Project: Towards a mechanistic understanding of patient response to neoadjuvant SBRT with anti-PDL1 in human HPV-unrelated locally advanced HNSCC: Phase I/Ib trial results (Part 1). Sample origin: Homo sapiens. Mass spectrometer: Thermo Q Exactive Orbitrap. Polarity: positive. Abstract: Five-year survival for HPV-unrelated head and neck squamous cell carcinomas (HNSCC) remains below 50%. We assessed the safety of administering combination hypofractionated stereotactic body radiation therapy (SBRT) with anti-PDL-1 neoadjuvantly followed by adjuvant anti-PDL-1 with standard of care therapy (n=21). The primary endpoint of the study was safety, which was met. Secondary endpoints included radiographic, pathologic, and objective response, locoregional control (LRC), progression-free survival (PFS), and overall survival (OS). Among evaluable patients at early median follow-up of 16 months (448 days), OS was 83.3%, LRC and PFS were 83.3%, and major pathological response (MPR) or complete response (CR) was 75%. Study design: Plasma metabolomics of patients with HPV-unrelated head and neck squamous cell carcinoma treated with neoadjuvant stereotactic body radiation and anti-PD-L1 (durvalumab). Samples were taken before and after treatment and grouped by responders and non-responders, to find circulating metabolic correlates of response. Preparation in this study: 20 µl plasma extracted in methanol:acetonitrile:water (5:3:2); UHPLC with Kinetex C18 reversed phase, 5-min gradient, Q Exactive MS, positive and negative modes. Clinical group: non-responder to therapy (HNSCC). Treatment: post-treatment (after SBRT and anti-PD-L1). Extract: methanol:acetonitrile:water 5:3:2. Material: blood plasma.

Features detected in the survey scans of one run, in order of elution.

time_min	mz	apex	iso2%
3.81	180.044	2.8e5	-
3.81	274.092	1.8e5	-
3.81	108.523	1.1e5	-
3.81	87.510	1.1e5	-
3.81	125.000	9.5e4	-
3.82	544.340	3.5e5	-
3.82	748.585	3.1e5	-
3.82	110.522	3.1e5	-
3.82	468.308	3.0e5	-
3.82	729.590	1.7e5	-
3.82	205.017	1.4e5	-
3.82	732.553	1.6e5	-
3.82	352.291	1.3e5	-
3.82	785.651	1.3e5	-
3.82	813.682	1.1e5	-
3.82	546.355	1.1e5	-
3.82	131.022	1.1e5	-
3.82	772.584	1.0e5	-
3.82	132.035	9.8e4	-
3.82	757.556	8.7e4	-
3.82	129.525	6.9e4	-
3.83	109.023	3.4e5	-
3.83	196.017	2.5e5	-
3.83	130.533	1.6e5	-
3.83	203.066	1.6e5	-
3.83	181.014	1.3e5	-
3.83	213.983	1.3e5	-
3.83	185.056	1.1e5	-
3.83	766.574	1.1e5	-
3.83	141.983	1.1e5	-
3.83	108.525	8.0e4	-
3.83	287.633	7.3e4	-
3.83	83.040	7.2e4	-
3.84	132.531	2.6e5	-
3.84	380.256	1.3e5	-
3.84	131.024	1.0e5	-
3.84	183.010	6.1e4	-
3.84	98.513	2.5e5	-
3.84	125.530	2.2e5	-
3.84	113.964	2.1e5	-
3.84	111.522	1.3e5	-
3.84	510.355	1.1e5	-
3.84	406.748	1.0e5	-
3.84	152.995	1.0e5	-
3.84	195.027	7.9e4	-
3.84	113.017	7.7e4	-
3.84	174.514	7.7e4	-
3.84	142.967	4.8e4	-
3.85	137.038	1.1e5	-
3.85	165.068	4.7e4	-
3.85	692.015	4.6e4	-
3.86	116.525	3.3e5	-
3.86	139.988	3.2e5	-
3.86	150.996	2.4e5	-
3.86	124.957	1.8e5	-
3.86	111.520	1.7e5	-
3.86	192.022	1.4e5	-
3.86	196.993	1.4e5	-
3.86	184.986	1.2e5	-
3.86	211.513	9.4e4	-
3.86	166.004	9.0e4	-
3.86	108.962	7.3e4	-
3.86	570.355	7.2e4	-
3.86	377.045	6.8e4	-
3.86	141.959	6.2e4	-
3.86	138.995	6.2e4	-
3.86	356.294	5.9e4	-
3.86	324.001	5.9e4	-
3.86	186.981	5.8e4	-
3.86	115.558	5.6e4	-
3.86	383.965	4.7e4	-
3.86	198.017	4.4e4	-
3.86	115.964	4.0e4	-
3.86	90.508	1.4e5	-
3.86	172.956	1.4e5	-
3.86	91.505	5.9e4	-
3.86	302.176	5.2e4	-
3.86	336.018	4.8e4	-
3.87	482.324	1.3e5	-
3.87	110.072	6.1e4	-
3.87	185.023	5.0e4	-
3.87	174.953	4.7e4	-
3.87	156.991	2.7e5	-
3.87	165.983	2.6e5	-
3.87	568.340	2.0e5	-
3.87	199.069	1.6e5	-
3.87	112.087	7.1e4	-
3.87	355.025	7.0e4	-
3.87	297.243	6.1e4	-
3.87	166.064	6.1e4	-
3.87	106.050	5.6e4	-
3.87	153.033	4.8e4	-
3.87	237.512	4.7e4	-
3.87	338.342	4.6e4	-
3.87	166.983	4.2e4	-
3.88	168.999	2.0e5	-
3.88	282.279	1.6e5	-
3.88	158.986	9.2e4	-
3.88	155.994	6.2e4	-
3.88	224.993	5.4e4	-
3.88	137.964	4.6e4	-
3.88	132.056	4.5e4	-
3.89	512.335	3.1e5	-
3.89	80.050	2.1e5	-
3.89	371.327	1.8e5	-
3.89	369.025	1.2e5	-
3.89	370.024	9.4e4	-
3.89	168.016	7.8e4	-
3.89	376.046	6.2e4	-
3.89	281.247	5.1e4	-
3.89	354.318	4.8e4	-
3.89	156.984	4.7e4	-
3.90	83.487	8.8e4	-
3.90	393.002	6.5e4	-
3.90	380.038	4.8e4	-
3.90	256.263	4.8e4	-
3.90	225.987	5.9e4	-
3.90	103.039	4.1e4	-
3.91	161.015	7.6e4	-
3.91	299.258	7.1e4	-
3.91	335.019	6.5e4	-
3.91	323.019	6.1e4	-
3.91	513.094	3.6e4	-
3.92	181.528	3.1e5	-
3.92	178.084	1.9e5	-
3.92	291.012	1.5e5	-
3.92	140.011	1.5e5	-
3.92	175.511	1.5e5	-
3.92	172.523	1.1e5	-
3.92	182.526	1.0e5	-
3.92	321.023	9.9e4	-
3.92	124.042	9.9e4	-
3.92	217.105	9.2e4	-
3.92	332.038	7.6e4	-
3.92	362.049	7.4e4	-
3.92	83.040	7.3e4	-
3.92	293.008	7.0e4	-
3.92	350.015	7.0e4	-
3.92	101.035	6.6e4	-
3.92	140.021	6.6e4	-
3.92	192.062	6.1e4	-
3.92	82.015	5.9e4	-
3.92	300.049	5.9e4	-
3.92	494.324	5.4e4	-
3.92	128.043	5.2e4	-
3.92	143.011	4.9e4	-
3.92	165.068	4.9e4	-
3.92	109.076	4.7e4	-
3.92	172.097	4.3e4	-
3.92	368.995	4.3e4	-
3.92	235.181	4.1e4	-
3.92	150.528	8.5e4	-
3.92	196.024	8.4e4	-
3.92	378.240	5.3e4	-
3.92	493.135	4.6e4	-
3.92	199.988	4.0e4	-
3.92	354.041	3.5e4	-
3.93	224.992	4.8e4	-
3.93	141.051	4.6e4	-
3.94	363.997	6.1e4	-
3.94	115.087	6.1e4	-
3.94	537.148	4.1e4	-
3.94	139.112	3.7e4	-
3.94	91.028	5.1e4	-
3.95	88.040	3.5e5	-
3.95	253.217	4.3e4	-
3.96	100.051	1.1e5	-
3.96	147.113	7.9e4	-
3.96	339.038	6.4e4	-
3.96	356.070	5.3e4	-
3.96	71.061	5.3e4	-
3.96	179.091	2.1e5	-
3.96	98.014	2.0e5	-
3.96	86.061	1.9e5	-
3.96	337.062	1.4e5	-
3.96	103.059	7.0e4	-
3.96	193.999	6.5e4	-
3.96	85.040	5.4e4	-
3.96	188.068	4.4e4	-
3.96	182.081	4.1e4	-
3.96	127.074	3.6e4	-
3.96	128.082	3.2e4	-
3.97	340.020	7.9e4	-
3.97	154.123	5.8e4	-
3.97	158.118	5.6e4	-
3.97	667.175	5.1e4	-
3.97	141.066	6.8e4	-
3.97	332.206	4.2e4	-
3.98	212.986	8.6e4	-
3.98	83.040	8.1e4	-
3.98	155.082	4.9e4	-
3.98	109.076	4.6e4	-
3.99	356.010	5.2e4	-
3.99	173.957	3.7e4	-
3.99	112.967	2.4e5	-
3.99	94.547	2.2e5	-
3.99	110.023	2.1e5	-
3.99	154.967	1.7e5	-
3.99	290.303	1.1e5	-
3.99	227.486	7.0e4	-
